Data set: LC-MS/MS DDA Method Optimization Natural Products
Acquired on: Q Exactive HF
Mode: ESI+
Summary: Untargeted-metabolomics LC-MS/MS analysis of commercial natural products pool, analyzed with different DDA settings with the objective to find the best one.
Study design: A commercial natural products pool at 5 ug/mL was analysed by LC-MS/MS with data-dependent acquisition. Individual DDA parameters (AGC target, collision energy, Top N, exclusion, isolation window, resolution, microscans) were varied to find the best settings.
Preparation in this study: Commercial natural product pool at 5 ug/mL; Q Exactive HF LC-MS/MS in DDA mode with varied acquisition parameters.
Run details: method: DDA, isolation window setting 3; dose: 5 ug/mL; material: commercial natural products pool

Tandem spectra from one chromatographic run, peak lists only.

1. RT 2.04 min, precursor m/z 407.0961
74.0968 5
79.0215 8
142.9389 11
185.8183 6
287.1454 27
288.1510 7
303.3322 8
327.1386 10
407.0959 100

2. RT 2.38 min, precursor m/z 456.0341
81.9173 7
91.0716 6
106.0655 100
158.0270 8
174.0374 10
180.9833 6
183.9547 7
204.0136 46
218.8856 19
271.0026 13
271.9851 10
289.0116 15
292.3540 7
343.0237 8

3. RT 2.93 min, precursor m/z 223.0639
61.8937 16
62.0190 36
73.0472 27
91.0110 17
130.9819 18
144.9970 22
155.9747 60
158.9769 20
163.0759 22
174.9530 19
174.9911 16
177.9562 57
178.0868 27
190.9846 52
192.9646 100
200.9709 31
216.8903 25
223.0638 31

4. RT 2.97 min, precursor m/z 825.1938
62.9825 7
79.0307 3
187.9758 9
195.0509 34
202.9985 24
303.3360 9
378.1037 5
424.0913 100
425.0933 11
430.7585 4

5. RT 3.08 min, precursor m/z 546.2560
50.9353 4
217.9407 25
303.3332 8
344.4154 5
393.2097 100
394.2119 15

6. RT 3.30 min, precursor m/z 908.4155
208.0580 9
216.8341 3
274.1413 12
275.1437 2
303.3447 1
318.1312 100
319.1346 10
336.1423 6
359.1574 5

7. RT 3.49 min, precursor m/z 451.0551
60.9507 9
161.1482 9
224.0579 15
250.9965 19
289.0310 11
296.9804 9
301.0298 19
314.9931 21
350.0633 10
354.0555 35
366.0429 12
384.0477 59
385.0486 12
393.2085 100
394.2124 15
402.0592 37
403.0578 10
416.0399 19

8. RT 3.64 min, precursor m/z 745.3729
144.0809 30
145.0842 2
212.1282 17
213.1316 1
224.1283 2
355.2015 100
356.2049 15

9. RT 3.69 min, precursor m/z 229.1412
55.9351 8
57.0705 5
60.0449 11
71.0856 5
72.9378 7
90.9479 6
171.0553 16
204.9668 12
205.0001 5
206.9625 5
223.0520 8
229.1409 100

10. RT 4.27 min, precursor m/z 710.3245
58.0124 6
66.0376 5
71.9415 7
142.1222 7
151.8209 6
174.1129 14
303.3184 9
613.3408 100
614.3408 26
643.3898 6

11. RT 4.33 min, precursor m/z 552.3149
74.0969 9
83.8730 6
108.9319 6
109.9532 5
174.1126 9
218.8355 17
221.8304 6
362.9683 7
450.0841 6
552.3142 100

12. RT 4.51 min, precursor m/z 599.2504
66.0577 2
174.1128 3
261.1379 4
272.1314 3
273.1383 3
305.1294 7
325.0676 3
331.1445 7
332.1514 7
378.1588 3
406.1559 4
466.1766 16
467.1774 6
555.2224 18
556.2308 4
581.2436 4
599.2505 100

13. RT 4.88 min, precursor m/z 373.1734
74.0972 3
89.0600 2
110.9325 2
222.0246 10
234.0249 12
248.0035 10
262.0181 14
263.0212 3
280.0298 31
281.0332 5
282.0267 3
303.3167 4
322.0568 3
332.1470 100
333.1493 14
350.1574 8
354.0824 3
373.1738 4

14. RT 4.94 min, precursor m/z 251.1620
59.0500 12
60.9920 4
76.0337 4
81.0707 6
104.1072 6
124.0770 4
198.8812 5
200.9205 5
203.9392 10
204.9301 4
216.8435 6
216.8685 20
226.9295 5
226.9548 15
228.9152 7
228.9991 5
251.1618 100

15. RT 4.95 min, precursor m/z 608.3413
89.0601 16
115.0989 5
133.0859 7
224.0702 7
417.2230 9
533.0877 5
570.6475 5
608.3409 100

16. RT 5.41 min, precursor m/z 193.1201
58.0659 29
105.0700 4
116.9664 6
117.9658 8
118.9632 6
133.0646 5
135.0442 95
139.9814 4
140.9823 8
141.9696 10
141.9803 8
149.0591 5
168.9777 13
169.0355 8
169.9736 14
170.9730 13
170.9974 5
193.1201 100

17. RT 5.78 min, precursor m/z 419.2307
57.0706 32
71.0862 44
72.0893 2
74.0971 100
75.1004 3
85.1018 23
105.0522 1
122.1340 1
149.0234 38
150.0269 4
218.0575 3
330.3345 2
346.1407 4

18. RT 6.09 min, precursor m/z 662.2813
57.0706 11
68.9654 5
74.0970 100
74.9400 5
177.0477 6
187.1085 7
381.1081 5
426.6871 6

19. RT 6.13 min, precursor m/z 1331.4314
138.0528 5
303.3396 4
324.9942 4
331.1623 10
348.1897 9
368.0368 100
369.0388 20
370.0352 71
371.0410 5
374.1679 6
375.1767 3
376.1833 14
633.1651 7
634.1603 3
635.1700 7
676.2098 20
677.2135 7
678.2083 14

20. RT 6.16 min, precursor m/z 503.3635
74.0971 100
89.0603 9
131.9033 5
303.3162 14
430.2730 31
431.2807 7

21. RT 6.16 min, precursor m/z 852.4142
68.0437 4
277.2780 4
303.3354 11
353.7944 4
449.7552 4
614.6888 4
852.4146 100

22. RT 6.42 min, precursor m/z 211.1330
70.0658 14
71.0497 19
86.0968 7
95.0860 9
109.1014 6
111.0444 18
123.0806 100
124.0844 9
125.0965 17
130.9818 21
151.0389 7
151.1120 11
153.0910 86
165.1279 14
187.0082 13
192.1025 9
193.1235 7
211.1315 82

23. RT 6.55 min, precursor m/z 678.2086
138.0527 10
251.1365 8
326.9919 10
331.1614 5
348.1905 7
360.1523 7
368.0378 14
369.0405 18
370.0348 100
371.0385 12
374.1685 5
375.1746 6
376.1838 15
538.1134 7
634.1741 6
635.1672 19
636.1694 6
678.2059 11

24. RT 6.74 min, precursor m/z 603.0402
59.9800 4
67.0030 6
74.0972 10
293.6845 5
336.1685 5
350.9981 20
603.0394 100

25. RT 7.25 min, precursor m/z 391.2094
74.0970 13
189.1968 4
200.8808 4
391.2090 100

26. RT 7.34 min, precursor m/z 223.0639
73.0475 22
91.0578 20
114.9487 8
123.0801 7
144.9973 10
153.9576 7
155.9751 52
156.9826 14
176.9852 7
177.9560 33
200.9718 32
201.0231 12
207.0310 32
209.0114 48
210.0126 7
217.7613 10
217.7855 32
223.0638 100

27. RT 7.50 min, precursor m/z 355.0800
58.0659 7
58.9389 6
62.9825 10
74.0970 47
75.0538 6
198.9649 41
216.0135 5
218.2657 18
242.9545 100
303.3403 6
355.0811 56

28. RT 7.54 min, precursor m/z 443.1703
57.0707 9
58.0742 2
74.0971 100
75.1004 5
90.9774 3
99.0924 2
179.0704 17
191.0707 3
192.0780 5
219.0655 4
229.0882 2
303.3033 3
303.3384 3
342.7113 3
371.1123 5
411.1470 2
443.1696 3

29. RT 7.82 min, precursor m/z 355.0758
69.0342 100
70.0375 12
74.0971 23
165.0548 88
166.0585 24
215.0106 14
216.0146 12
217.0076 60
218.7961 9
286.0556 12
287.0493 36
288.0511 4
294.0434 8
323.0474 7
324.0163 25
339.0396 43
340.0416 6
355.0738 16

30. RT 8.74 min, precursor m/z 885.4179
61.9194 4
74.0970 100
96.8681 3
105.0341 24
122.0602 24
217.2059 12
217.2314 12
286.1078 10
303.3159 7
418.3787 5
436.9867 4

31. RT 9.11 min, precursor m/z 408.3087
74.0970 17
90.9771 3
149.0004 3
188.8075 3
222.0027 4
222.0251 3
303.3212 3
357.8472 3
408.3087 100

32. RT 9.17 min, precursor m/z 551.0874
74.0970 7
85.9616 2
140.0683 12
145.0807 2
303.3247 5
347.1304 4
357.8908 2
365.1383 100
365.1805 2
366.1435 15

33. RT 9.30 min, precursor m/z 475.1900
74.0970 25
89.0603 10
161.8534 3
218.1581 8
218.1835 8
303.3275 6
475.1903 100

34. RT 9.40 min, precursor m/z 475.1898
74.0971 17
89.0602 5
91.0576 6
95.0496 6
105.0339 100
106.0372 32
186.0991 4
194.1028 5
207.1134 4
222.1354 5
249.1247 10
250.1308 7
264.1463 8
265.1509 4
291.1381 4
292.1399 7
475.1914 8

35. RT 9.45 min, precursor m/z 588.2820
74.0970 1
253.0607 1
265.0847 27
266.0871 3
280.1080 100
281.1115 12
303.3260 1
332.1396 1
360.1356 3

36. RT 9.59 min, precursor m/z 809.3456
174.0506 5
205.0952 4
248.1366 3
294.1423 8
363.1633 4
405.2112 18
427.1907 6
474.2041 10
496.2136 3
513.2502 5
541.2416 6
584.2842 15
585.2870 4
630.2903 14
631.2875 3
741.3579 100
742.3614 32
763.3403 7

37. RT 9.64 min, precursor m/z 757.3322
90.9771 35
137.9071 2
158.9642 21
226.9516 14
272.0560 5
361.1781 2
361.2320 5
362.1803 3
362.2370 4
404.4277 2
421.1831 9
490.2044 5
600.2592 3
646.2634 11
647.2694 3
757.3326 100

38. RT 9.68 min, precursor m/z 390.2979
57.0707 2
74.0971 14
90.9774 1
109.1022 1
149.0968 4
165.1283 2
184.8898 4
218.0559 6
252.8789 2
303.3130 2
327.8777 1
329.0875 2
372.2909 2
390.2993 100

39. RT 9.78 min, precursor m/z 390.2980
57.0706 4
74.0969 27
90.9776 4
95.0863 3
184.8898 7
390.3003 100

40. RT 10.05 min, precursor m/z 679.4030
64.9776 5
71.9291 7
74.0971 8
90.9772 4
300.9307 4
429.2591 13
447.2747 23
465.2851 25
469.2885 6
573.3372 8
647.3769 100
648.3792 27
679.3981 60

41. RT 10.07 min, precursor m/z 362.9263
57.0706 3
74.0971 13
90.9771 100
158.9641 33
291.0994 2
293.0804 10
303.3412 4
304.0698 4
319.0954 21
320.0997 5
332.0667 6
333.0707 2
333.1116 4
334.1160 17
347.0910 91
348.0957 23
349.0970 4
361.1083 3

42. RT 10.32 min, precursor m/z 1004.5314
174.0502 19
209.0420 19
213.0372 19
214.0450 21
320.1105 9
345.2030 15
381.2403 10
397.2346 34
409.2348 31
427.2452 12
429.2614 30
441.2603 9
451.2435 8
453.2242 11
607.3977 8
636.3112 25
936.5444 100
937.5469 52

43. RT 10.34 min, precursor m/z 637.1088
57.0709 2
62.9824 8
74.0969 4
90.9770 6
158.9641 6
174.0501 27
213.0368 17
214.0441 12
226.9519 5
259.1693 7
260.1731 6
291.1147 3
303.3306 5
315.7826 3
342.0888 4
429.2617 6
518.0143 2
637.1087 100

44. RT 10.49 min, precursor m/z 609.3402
57.0706 2
64.9781 10
74.0971 27
75.1004 1
90.9769 1
100.1123 1
135.0025 1
152.0138 1
200.9525 11
205.2411 1
237.0868 1
265.0835 1
282.2773 1
303.3318 1
315.1917 1
336.8311 1
336.9270 1
609.3397 100

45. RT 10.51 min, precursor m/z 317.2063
62.9824 100
87.0446 3
93.0703 3
95.0858 4
104.9927 10
109.1021 5
173.9890 3
174.0058 3
303.3367 5
317.2072 83

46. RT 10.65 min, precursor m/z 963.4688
90.9772 6
153.0526 3
158.9645 4
183.0627 7
191.1043 4
217.8510 3
226.9516 6
240.1122 5
305.1726 3
327.1920 7
449.2504 8
455.2397 4
607.3234 3
751.4023 11
752.4038 4
807.4180 3
895.4811 100
896.4846 44

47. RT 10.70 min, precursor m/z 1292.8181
136.0874 4
377.2538 3
561.3741 3
575.3898 4
646.4268 4
832.5572 3
1084.7471 12
1085.7498 5
1112.7417 24
1113.7421 13
1134.7231 41
1135.7268 20
1196.8361 4
1197.8384 3
1206.8185 6
1207.8235 3
1224.8304 100
1225.8333 65

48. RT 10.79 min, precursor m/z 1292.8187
136.0875 4
377.2498 3
561.3727 3
575.3893 5
646.4252 5
787.5397 3
858.5789 3
1084.7460 12
1085.7540 6
1112.7406 24
1113.7463 13
1134.7241 42
1135.7246 21
1196.8319 5
1206.8160 6
1207.8254 5
1224.8307 100
1225.8330 63

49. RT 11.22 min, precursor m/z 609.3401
57.0705 2
64.9779 2
74.0970 10
89.0601 1
135.9099 1
135.9668 1
147.8611 1
252.0257 1
282.2792 1
303.3310 3
423.1548 1
609.3395 100

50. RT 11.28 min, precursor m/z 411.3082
62.9823 4
74.0970 34
129.9884 5
220.8067 5
220.8263 5
365.3003 4
411.3085 100

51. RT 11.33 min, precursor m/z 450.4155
57.0706 10
59.0500 2
64.9781 4
74.0970 100
75.1002 4
89.0600 4
95.0853 2
129.9878 2
315.1931 2
331.1721 5
360.3222 3

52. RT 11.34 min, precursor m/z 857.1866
62.9823 5
64.9781 6
72.9585 5
74.0967 13
95.0858 5
303.3250 6
802.3803 5
857.1859 100

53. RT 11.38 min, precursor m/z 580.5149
57.0706 10
64.9781 3
69.0707 1
74.0970 100
75.1003 3
85.1009 1
89.0600 2
90.9773 3
145.1694 1
158.9635 1
192.0316 1
303.3075 2
303.3419 3
327.3653 1
513.3914 2

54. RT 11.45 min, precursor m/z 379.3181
64.9783 4
90.9771 5
106.9508 4
217.9435 10
217.9687 8
222.9098 3
249.8811 4
265.1651 4
303.3333 6
379.3181 100

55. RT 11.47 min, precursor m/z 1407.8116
479.2975 3
501.3281 2
679.3787 1
697.3896 11
698.3926 3
715.3994 100
716.4026 26

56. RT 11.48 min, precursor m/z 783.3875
81.9289 3
259.0919 4
299.1581 6
479.2953 4
495.2689 23
496.2712 4
513.2804 22
514.2832 5
517.2504 4
535.2623 21
536.2645 4
697.3892 9
698.3888 4
715.4001 100
716.4037 29
719.3663 3
737.3817 68
738.3860 19

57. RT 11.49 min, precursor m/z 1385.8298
443.2768 2
461.2871 11
462.2903 2
479.2976 9
480.3009 1
483.3076 1
501.3184 4
581.3810 4
599.3917 3
617.4003 1
657.3967 3
675.4075 41
676.4108 11
693.4178 100
694.4212 27

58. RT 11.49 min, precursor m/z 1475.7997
218.2283 1
259.0925 1
299.1595 2
479.3005 2
495.2690 12
513.2795 11
514.2859 2
517.2497 2
535.2623 15
536.2644 3
553.2728 1
697.3890 9
698.3877 2
715.3999 100
716.4028 26
719.3729 3
737.3818 78
738.3857 19

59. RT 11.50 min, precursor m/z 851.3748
64.9781 5
73.0475 14
91.0578 22
167.0560 7
223.0643 13
225.0426 15
285.0096 15
299.0616 28
303.3240 5
355.0693 19
359.0266 16
429.0887 4
479.2988 5
697.3904 8
715.3997 100
716.4040 30
737.3817 11
738.3810 4

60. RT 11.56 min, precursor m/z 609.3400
57.0706 2
64.9781 10
64.9814 2
73.0473 4
74.0971 6
90.9771 6
91.0578 7
129.9876 2
132.9872 2
135.0029 5
167.0559 2
200.9524 4
239.0959 4
285.0092 6
299.0634 2
303.3270 4
355.0702 5
609.3390 100
